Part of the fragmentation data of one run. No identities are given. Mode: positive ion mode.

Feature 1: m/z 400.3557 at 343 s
192.1510;59 199.0681;59 223.9850;59 261.9541;71
283.2664;72 302.9915;61 304.9547;67 315.9579;59
317.0906;67 321.2183;63 330.8767;67 341.2683;100
352.1844;75 353.1333;77 364.4307;73 378.0498;71
378.7813;70 379.9012;65

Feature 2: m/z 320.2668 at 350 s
125.9620;68 138.0345;65 173.1742;56 174.0287;47
181.1524;72 208.9480;60 210.8908;72 277.0979;52
277.9735;52 280.0738;69 281.1469;72 298.9331;49
304.0977;69 304.2226;80 318.1264;48 318.1583;48
318.2379;100 318.6731;69

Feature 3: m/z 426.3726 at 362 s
107.0850;84 135.1142;74 163.1039;63 170.9794;67
222.1460;74 309.2785;61 315.2515;63 320.2021;86
321.3851;84 322.2167;67 331.2211;73 343.2112;63
352.0505;77 367.2850;94 381.9480;100 385.2172;74
400.8871;64 416.7963;79

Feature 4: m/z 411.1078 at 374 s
161.0168;53 208.0257;53 228.0678;54 230.8918;53
240.1024;53 245.0571;100 285.0531;62 301.1418;51
319.1983;63 320.1955;60 337.2028;80 339.2187;81
343.2035;60 363.2469;52 375.2261;76 385.0333;56
391.3639;61 398.9810;71

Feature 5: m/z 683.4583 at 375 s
226.9431;55 294.1467;51 304.8020;56 323.0132;51
352.9503;73 364.9248;60 381.9943;44 386.7960;47
454.8991;53 459.8773;55 491.7879;53 513.7434;71
515.7520;51 579.2021;53 596.1302;46 638.0789;46
639.0994;55 680.4881;100

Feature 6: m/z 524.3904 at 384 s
104.1058;33 124.9991;34 151.1480;16 154.9952;18
184.0717;100 185.0692;15 188.0966;21 258.1173;20
342.3085;16 350.1118;18 437.2437;26 439.2345;20
454.9035;16 466.7979;18 478.3201;16 506.3532;19
506.7106;15 520.3983;16

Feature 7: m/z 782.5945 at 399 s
120.9705;6 149.8521;8 183.1823;7 183.7968;6
184.0728;100 185.0802;6 406.2105;7 467.2452;6
513.8790;8 550.8117;5 577.5280;6 583.7169;6
624.7764;5 681.5217;7 689.0161;5 702.7347;6
727.0866;5 744.2733;6

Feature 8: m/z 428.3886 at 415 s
121.0645;64 154.9827;66 162.9462;59 226.9514;100
247.1700;70 280.1244;72 292.9807;70 293.1783;69
310.3216;62 314.2099;59 334.7749;62 358.7033;66
359.8987;57 362.1631;58 384.1982;60 385.8416;57
395.7677;74 401.1535;64

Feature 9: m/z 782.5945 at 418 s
115.9086;5 124.9991;9 146.9797;5 157.9117;4
184.0733;100 185.0774;8 237.2227;4 265.2491;4
266.2577;5 467.2236;4 472.1562;6 492.7680;4
577.5317;4 594.9603;4 723.4882;8 756.5244;8
767.6351;5 780.4988;4

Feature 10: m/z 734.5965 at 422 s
117.1219;6 124.9969;5 142.1125;6 183.1823;4
184.0072;5 184.0729;100 184.9665;6 185.0708;12
217.0778;4 341.2309;4 382.0528;5 388.7903;6
399.2076;5 561.7917;4 566.8392;4 674.7863;5
706.7643;6 730.5345;5

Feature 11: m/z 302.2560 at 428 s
125.0969;92 139.0717;61 158.9232;53 163.1037;79
174.8457;100 179.1787;61 188.8777;55 219.9008;85
223.8897;100 235.1586;67 244.9792;62 253.2911;71
255.2072;76 263.0920;59 263.9123;76 279.0056;74
298.1627;64

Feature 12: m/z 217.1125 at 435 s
95.0089;39 115.1557;47 141.9914;64 147.9921;67
178.1123;60 190.1073;46 207.0167;49 215.1268;100

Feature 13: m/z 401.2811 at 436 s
121.1016;35 147.1124;35 152.0762;46 249.2637;32
270.1639;31 279.1949;34 319.3938;34 321.2107;47
339.2210;100 340.2242;34 353.8513;34 358.8651;39
367.3799;37 383.7535;66 388.7740;33 399.2195;31
399.3264;30 399.7320;39

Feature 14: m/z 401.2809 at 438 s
111.0909;33 170.9172;36 243.8810;27 253.1547;27
267.0012;40 286.9436;27 295.1948;31 313.1968;38
314.2096;34 321.2047;67 325.0757;29 331.2083;29
339.2183;100 351.0276;31 355.3761;29 379.7497;40
399.3041;41 399.7717;29

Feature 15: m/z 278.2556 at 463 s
111.1161;100 113.9505;50 123.1154;88 132.9122;68
157.9265;81 167.8999;53 169.9323;56 170.9296;69
192.1426;65 205.0861;71 208.1230;88 210.0880;58
211.2662;63 215.9212;72 236.0520;64 241.1206;56
243.2011;68 254.1402;58

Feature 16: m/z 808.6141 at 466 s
146.9809;66 147.1702;18 184.0737;100 193.1891;19
264.2674;45 265.2647;19 377.9566;21 405.2078;22
465.2372;19 473.1847;19 525.7529;20 603.5244;18
625.5199;37 703.2502;22 708.6843;20 750.5467;19
771.1876;19 806.5936;44

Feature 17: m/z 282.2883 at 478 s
115.8466;28 135.1157;33 139.1071;28 142.1174;26
149.1310;28 156.8910;27 165.1660;29 166.1647;27
167.1381;28 200.1534;32 201.0495;30 202.0805;36
209.1840;27 212.2020;28 226.2211;34 247.2429;39
265.2503;100 265.2736;40

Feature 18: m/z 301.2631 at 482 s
125.0992;14 165.1607;19 168.2148;17 170.1231;18
199.8690;14 201.1367;13 212.0972;16 214.8499;17
226.0473;19 238.8526;18 253.2469;16 266.2577;14
282.2775;100 283.1734;20 298.7403;16 299.1061;30
299.1462;14 299.1919;17

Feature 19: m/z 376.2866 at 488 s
130.9971;64 135.1163;60 165.8721;84 193.9754;61
210.0361;70 225.1327;56 250.0811;62 265.2455;65
266.2542;67 268.2870;84 277.1974;56 285.2679;70
318.9603;100 321.2062;80 339.2122;70 339.2963;56
355.8340;56 357.2997;65

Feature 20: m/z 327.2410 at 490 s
106.0067;85 109.1037;47 182.1147;55 188.0719;55
189.1320;65 201.0293;60 218.0254;71 224.2798;56
239.0922;57 247.8961;100 252.1145;52 270.2818;59
285.2713;48 287.2472;68 293.8907;62 296.0262;65
308.3725;53 325.2652;56

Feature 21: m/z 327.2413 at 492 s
139.0623;100 141.9583;51 177.0731;69 180.1227;74
188.0557;70 217.7612;73 220.1635;80 221.2275;50
261.9091;51 271.0904;61 285.2796;59 311.2722;73
312.2769;74 325.1586;57 325.3628;84

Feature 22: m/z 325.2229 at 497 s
119.0830;49 135.1165;54 186.2242;51 208.1722;50
238.1552;62 241.1148;58 246.2266;58 247.1078;58
264.2356;60 282.2454;44 282.2722;49 283.2557;50
285.2813;67 323.2173;100 323.3068;45

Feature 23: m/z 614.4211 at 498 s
141.9693;7 169.9222;7 192.0244;6 206.0563;7
221.0206;7 226.9756;6 237.0650;8 238.0655;6
275.0710;9 277.0886;12 279.1093;7 295.0990;14
332.1560;15 334.1588;100 335.1608;20 335.2159;7
337.1412;9 476.2331;7

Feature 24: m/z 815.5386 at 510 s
120.9660;7 125.0013;7 146.9815;13 170.8855;7
184.0717;100 185.0757;9 186.0747;7 206.0476;7
278.1855;7 324.0438;7 339.2907;8 387.6807;8
479.2041;8 566.3323;7 786.5964;9 812.6157;22
813.6193;21 813.6862;13

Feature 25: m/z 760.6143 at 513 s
105.9434;2 108.1127;2 124.9984;3 165.0994;2
171.0547;2 184.0029;2 184.0726;100 185.0758;8
186.0803;2 239.2371;2 337.2706;4 338.3082;2
339.2872;2 552.4825;2 698.4692;2 756.5613;3
757.5604;2 758.5620;5

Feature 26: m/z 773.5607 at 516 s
105.0727;11 109.0976;6 146.9774;7 184.0712;32
204.1813;6 236.7937;6 247.2376;8 337.2008;8
337.2726;100 338.2785;31 339.2868;84 340.2894;22
575.4019;6 597.4035;6 734.5488;6 756.5627;8
770.5931;9 771.4858;11

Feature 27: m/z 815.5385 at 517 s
134.0363;7 146.9823;11 168.0419;9 184.0720;100
194.9965;8 196.0342;9 337.6971;7 387.2969;8
486.8676;7 610.5214;8 701.2162;7 731.9545;7
808.5837;7 811.5604;7 812.6154;32 813.4875;7
813.6166;15 813.6804;13

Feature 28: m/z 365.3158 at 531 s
160.9486;64 226.9573;69 233.1067;69 243.2818;100
261.1304;80 290.1814;78 305.1597;59 305.2361;67
315.2404;62 334.7930;88 343.7895;91 357.2841;97
363.1640;69 363.2277;83 363.2883;64

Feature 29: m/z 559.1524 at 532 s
118.8810;17 148.0671;16 184.0771;31 209.0284;15
221.1504;19 223.0657;14 283.0490;24 300.9724;16
301.0509;18 301.2116;100 302.2151;48 302.2542;17
303.2317;15 357.0648;26 372.0988;29 373.1004;66
427.3118;16 431.3145;15

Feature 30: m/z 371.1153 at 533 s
141.9797;9 149.0348;7 149.1320;7 161.1280;8
184.0693;7 216.1818;9 265.0150;12 266.9979;27
267.9960;18 270.9791;7 283.0280;7 285.0103;28
297.1469;7 355.0683;100 356.0694;40 357.0735;15
358.0722;7 369.3566;7

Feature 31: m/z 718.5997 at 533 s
123.9869;8 125.0018;7 146.9582;7 184.0723;100
184.8854;6 185.0816;9 301.2082;7 313.2764;7
314.2067;7 330.2730;6 337.2186;7 359.1107;6
371.1807;7 480.3403;6 586.9177;9 591.9168;7
591.9797;8 675.3964;7

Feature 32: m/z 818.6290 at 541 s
109.1030;9 133.0904;9 146.9790;15 184.0729;100
185.0778;14 244.9610;9 339.2888;14 482.2527;8
535.2516;11 553.1074;8 649.5289;8 674.5187;12
677.5707;10 682.5881;9 756.5514;11 759.5402;9
815.5092;31 816.5206;24

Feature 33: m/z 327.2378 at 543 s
127.9953;61 149.8910;40 153.1235;44 178.1710;51
182.1659;48 213.1881;53 247.2363;38 248.2520;47
265.2589;100 283.2590;56 284.2578;49 284.2925;63
285.2918;65 287.0116;56 287.1216;52 303.2912;53
325.1768;39 325.2737;61

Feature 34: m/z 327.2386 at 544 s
95.0827;41 108.0879;49 122.1044;46 126.1339;49
139.1142;48 149.1368;43 150.1346;81 151.0331;41
161.1002;50 182.1954;46 220.2226;43 241.2105;41
247.2401;50 248.2440;67 265.2439;46 266.2541;100
284.1470;47 322.2129;42

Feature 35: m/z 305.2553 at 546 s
148.0770;53 155.0423;72 158.9685;48 160.9701;52
168.0833;87 191.1761;69 233.9492;73 238.9080;53
241.1148;48 241.2817;55 274.1522;65 275.0357;69
281.6942;57 282.3457;55 299.1360;67 303.1131;100
303.1385;56 303.2378;49

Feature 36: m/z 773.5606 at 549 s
146.9795;19 184.0712;64 185.0742;12 258.7959;11
313.2676;15 337.2724;72 338.2745;16 339.2890;100
340.2924;18 599.5075;14 600.5065;9 631.5638;9
734.5547;10 756.5449;14 769.4978;19 770.5938;15
771.4885;40 771.5867;15

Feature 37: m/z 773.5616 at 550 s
111.8959;9 117.1350;8 123.1182;7 146.9812;7
149.1364;12 184.0713;54 185.0733;17 216.9257;7
337.2732;74 338.2795;24 339.2880;100 340.2899;29
342.3091;7 601.5257;8 734.5746;13 770.5657;9
771.4848;22 771.6157;10

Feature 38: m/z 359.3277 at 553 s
95.0837;9 125.1306;8 137.1314;7 155.1787;7
169.1970;9 179.1791;8 203.1793;8 204.0850;8
246.1301;8 267.2673;77 268.2729;12 269.2727;9
285.2777;10 303.3004;8 325.3888;7 339.2167;8
341.3039;100 342.3064;13

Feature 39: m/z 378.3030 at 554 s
111.0429;72 149.0082;81 212.9355;100 217.8378;72
221.1656;85 224.1461;76 241.0747;62 252.8325;69
271.1693;61 306.8760;78 319.1527;67 339.1908;61
345.2524;97 347.3331;67 359.2428;69 359.3043;81
370.2156;89 376.2538;64

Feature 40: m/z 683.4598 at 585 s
134.0938;73 151.1528;76 284.9992;70 299.0530;79
304.0278;65 351.3895;71 351.6581;67 360.0270;73
483.3706;68 539.5325;77 545.1246;77 576.1224;100
613.6171;77 614.3890;73 637.1743;82 663.4382;83
680.4706;62 681.4221;83

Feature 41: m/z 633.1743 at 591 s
173.0771;29 225.0535;37 268.9914;42 299.0530;54
299.0851;35 300.0547;30 339.0547;32 344.0256;30
344.1031;30 362.9151;30 371.0956;67 373.1002;100
374.0982;34 430.9080;34 449.1149;32 569.2975;44
630.3926;31 631.3159;31

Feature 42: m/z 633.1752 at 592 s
223.0628;35 224.0646;24 267.0019;22 283.0487;39
298.0830;22 301.0565;27 356.0683;29 357.0700;32
358.0687;24 371.1003;48 372.1014;74 373.0973;100
374.1046;62 375.0947;21 431.0843;24 447.1147;31
448.1248;31 449.1228;23

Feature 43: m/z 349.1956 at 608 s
185.0690;51 213.0454;96 304.2497;89 306.2553;57
347.1328;71 347.1640;100

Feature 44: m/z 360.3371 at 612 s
109.1016;68 158.9584;90 180.0106;68 206.2418;63
227.0234;68 231.1064;79 267.0015;79 267.2629;75
290.1477;69 299.9655;79 317.0163;78 319.1275;96
325.9303;88 341.1719;66 341.3029;100 342.2495;68
357.8034;74 358.1121;69

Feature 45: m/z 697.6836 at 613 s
184.0707;11 185.0746;3 186.8870;3 248.7459;3
286.7822;3 311.2882;3 315.1487;4 351.7926;3
360.3221;100 361.2050;3 361.3263;34 362.3345;6
363.3258;5 495.2131;3 532.9033;3 613.3266;3
665.4437;3 693.4802;3

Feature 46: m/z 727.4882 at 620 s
95.0827;35 152.1525;38 157.0998;35 164.0064;40
184.0727;100 185.0720;36 294.3038;37 313.2798;41
337.2758;53 361.2727;75 364.2611;52 392.2919;60
416.2926;42 430.9185;45 590.5650;45 724.5296;47
725.4011;47 725.5331;36

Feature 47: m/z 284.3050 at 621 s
136.1219;33 141.1038;35 202.0772;32 217.1010;37
226.9723;42 239.1906;32 248.2377;29 282.2771;100

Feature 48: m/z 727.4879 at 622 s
111.1161;44 146.9808;45 157.1050;47 184.0704;82
226.9513;51 337.2726;75 339.2892;59 361.2681;100
395.3172;47 456.8656;43 553.6910;45 583.5575;43
588.5604;54 589.5534;46 683.2421;47 712.0096;45
724.5170;75 725.5261;75

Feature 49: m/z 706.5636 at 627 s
145.0857;9 147.0839;10 158.9663;9 167.1099;10
184.0729;100 226.9520;11 239.1482;7 265.9596;8
284.2615;9 353.2689;9 362.9191;9 413.2180;7
420.8847;9 498.9135;8 514.9718;9 563.5450;14
579.3279;8 632.4841;12

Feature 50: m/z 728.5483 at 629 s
133.0865;30 137.0057;31 146.9786;65 184.0737;59
239.2312;54 281.2405;30 337.2700;100 393.7375;44
523.4639;70 545.4521;34 546.4598;37 587.5378;46
589.5543;40 631.3135;32 724.5101;35 725.4418;30
725.5085;39 726.5349;40

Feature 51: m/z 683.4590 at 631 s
167.0302;45 181.0722;39 209.0777;42 260.0840;62
279.1791;39 316.2099;39 319.1530;39 435.0009;42
572.3195;48 595.3010;39 597.7355;39 613.3405;100
636.4178;43 649.8028;39 651.4318;42 678.0627;38
678.5239;44 681.3924;38

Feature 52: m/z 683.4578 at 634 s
149.0984;100 209.0318;85 217.1047;69 218.1055;93
254.0714;71 331.1674;82 344.2225;90 467.2033;71
527.3759;73 583.6317;76 594.6368;76 614.3735;91
617.4199;87 617.5286;71 618.5426;85 639.3931;72
679.4653;81 681.4469;76

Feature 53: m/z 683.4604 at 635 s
133.0871;100 185.0698;81 199.9483;66 217.1194;74
218.1467;74 324.8404;98 339.2208;71 343.1123;98
347.9087;84 441.1725;82 478.1942;71 609.3833;79
613.3278;89 614.3291;84 642.6269;84 663.4559;92
679.4494;73 680.3137;92

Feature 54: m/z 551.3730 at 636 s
117.9548;37 139.0745;29 172.0636;38 200.1228;27
233.9893;31 256.2579;37 259.1034;29 287.1639;46
333.1472;32 361.9410;28 405.4178;28 411.1705;28
477.2723;34 481.2695;100 482.2744;32 546.3350;39
548.3503;34 548.4948;29

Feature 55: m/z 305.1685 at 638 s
158.9745;100 180.9971;55 205.9821;48 210.0509;72
228.0951;59 241.1273;72 258.9557;48 261.1566;63
275.0325;60 291.0027;56 303.0647;49 303.1044;46

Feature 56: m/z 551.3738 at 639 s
142.0592;37 156.0796;51 184.8909;37 186.1211;39
199.0852;35 226.9488;38 236.1332;41 254.1407;46
297.0751;39 333.2192;46 362.9516;43 409.1793;54
481.2596;100 483.2894;39 519.8316;35 531.3895;35
548.3629;64 549.4727;40

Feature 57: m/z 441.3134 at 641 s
123.1156;66 142.9724;55 223.0245;66 259.1285;71
293.1651;66 316.1600;53 331.2138;66 345.1969;81
351.1216;57 352.1960;58 373.2574;60 401.2775;58
407.2056;52 422.8252;59 438.2373;55 438.5026;58
439.2773;100 439.3286;60

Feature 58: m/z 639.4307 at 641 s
103.9664;56 227.1136;57 240.1458;51 264.2650;48
271.0775;51 309.6915;51 370.3610;64 421.8684;54
430.7534;56 448.3799;47 451.0125;53 525.0108;48
550.3310;55 569.3113;100 570.3115;48 572.3331;58
605.5524;47 637.4053;69

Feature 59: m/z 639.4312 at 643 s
143.0868;32 192.1046;29 223.1467;38 255.2396;31
283.2587;35 284.2783;30 322.8674;24 350.2316;27
430.1720;29 546.5670;28 556.0685;29 567.4278;39
569.3127;100 617.9188;26 623.4453;30 635.6552;26
636.5534;37 637.4680;28

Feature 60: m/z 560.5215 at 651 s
127.1080;84 138.0323;100 140.0639;83 184.8830;81
303.1032;77 323.1106;60 413.1090;64 469.3126;71
491.1981;87 514.3762;59 527.3117;93 541.2360;61
551.8825;79 557.2845;71 557.3190;99 557.4489;76
557.8342;90 558.3392;64

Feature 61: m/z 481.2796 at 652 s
141.1255;12 155.1417;12 175.1094;11 177.1159;10
276.2319;10 289.6843;13 291.2237;11 333.1906;10
359.2396;12 385.1631;11 414.2704;11 420.2402;11
437.3736;11 441.2963;100 442.3040;31 479.1255;11
479.2531;16 479.3214;10

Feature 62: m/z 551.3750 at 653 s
142.0653;71 184.0723;65 193.0155;67 197.9446;61
214.1248;82 271.0779;63 287.1502;62 291.2372;68
315.1778;72 335.7229;61 361.1539;81 410.8073;75
435.2458;62 443.2976;71 468.2012;80 482.2594;61
496.2552;70 549.3380;100

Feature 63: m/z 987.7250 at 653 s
98.9846;12 255.1284;10 289.3051;11 298.9750;12
304.9904;12 441.2967;100 441.3728;11 442.2958;21
458.6548;12 560.5046;13 569.3774;88 570.3846;15
571.4015;19 572.3816;11 710.5018;15 768.6028;11
806.6163;10 850.5919;15

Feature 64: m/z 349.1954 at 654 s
97.0581;48 173.0905;46 180.9035;43 185.1237;39
187.9523;37 216.9256;41 225.1451;57 271.1170;55
275.0458;37 291.1419;33 302.1096;36 306.8762;50
311.6624;38 314.2916;35 333.2792;52 346.3180;35
347.1326;100 347.1708;50

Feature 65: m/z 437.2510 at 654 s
151.1042;80 163.0938;76 184.8882;100 210.1029;85
225.0347;73 239.1512;73 250.9791;69 252.8706;76
295.1682;78 302.1650;93 313.3259;95 339.1816;76
347.3963;76 351.0957;76 394.2587;73 434.3121;71
435.2040;84 435.2745;84

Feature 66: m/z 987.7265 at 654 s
146.9840;9 165.0178;9 226.9533;10 344.0670;9
441.2948;100 442.3000;37 455.2724;13 455.3211;15
569.3792;37 570.3796;14 683.5165;17 709.5048;13
742.5731;18 743.5682;15 768.5813;15 796.5929;13
810.5526;9 834.5804;10

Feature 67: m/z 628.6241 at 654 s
158.9636;11 201.0354;7 219.9277;11 360.1674;9
369.1638;8 443.2930;8 445.1506;9 456.1737;8
556.2324;7 560.5001;100 561.2596;9 561.4435;8
561.5032;23 562.4943;11 565.5428;10 614.6024;8
625.3664;10 626.3905;9

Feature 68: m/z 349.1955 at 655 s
252.1754;50 262.8896;51 275.9675;67 287.0593;50
347.0593;58 347.1320;100 347.1700;53 347.2558;73

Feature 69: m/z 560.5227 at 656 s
109.0790;79 163.1116;68 187.0206;67 195.1219;74
212.0482;83 357.8868;76 411.2058;70 415.2991;68
423.1978;74 458.7523;95 464.3172;75 469.2840;71
483.9929;68 490.3293;72 507.6969;72 512.4733;68
514.7322;71 558.3251;100

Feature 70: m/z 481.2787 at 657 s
141.1277;15 171.0809;13 182.1016;21 191.0910;15
221.1331;15 226.9578;14 232.1271;14 333.2121;13
383.1584;13 397.1516;19 420.3907;16 427.9710;13
438.9932;14 441.2989;100 442.3011;13 442.3636;20
451.2410;14 474.8061;15

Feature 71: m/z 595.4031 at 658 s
173.0780;56 183.2120;55 223.0958;57 232.9765;59
245.1102;57 262.1316;57 265.9592;63 266.2773;53
306.1340;57 323.1530;63 327.1314;63 415.9396;59
525.2938;100 538.6878;56 558.8298;60 576.5847;53
592.3812;64 592.4930;57

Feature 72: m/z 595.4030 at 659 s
105.9435;57 217.1045;52 249.1828;57 262.1415;58
306.1344;58 323.1570;46 376.2619;64 398.3104;46
442.3011;46 457.2667;48 458.9359;47 490.5103;61
510.2646;48 525.2792;100 527.2836;54 574.9784;48
591.4482;57 593.2883;66

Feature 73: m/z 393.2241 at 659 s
108.9357;47 149.0181;49 216.9199;46 264.2686;51
288.9871;48 296.2598;37 297.9195;43 303.2832;37
325.0588;31 360.6813;33 372.2015;32 385.2215;36
390.1691;38 391.1167;37 391.1896;100 391.2858;22

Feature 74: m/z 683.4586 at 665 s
133.0708;64 133.0914;84 171.1745;73 180.0856;64
200.9422;63 247.2022;59 283.0951;67 295.1920;77
342.8611;63 407.9608;65 410.8511;59 430.9187;63
457.3385;63 503.2417;60 640.0108;58 666.3223;73
680.4785;100 681.3507;62

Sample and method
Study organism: Homo sapiens
Instrument: maXis
Preparation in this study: Samples extracted with ethyl acetate or methanol; analysed by LC-MS/MS on a maXis qTOF instrument.
Sample: extract: methanol; clinical group: cystic fibrosis
Study: Lung cysticFibrosis tandemMS
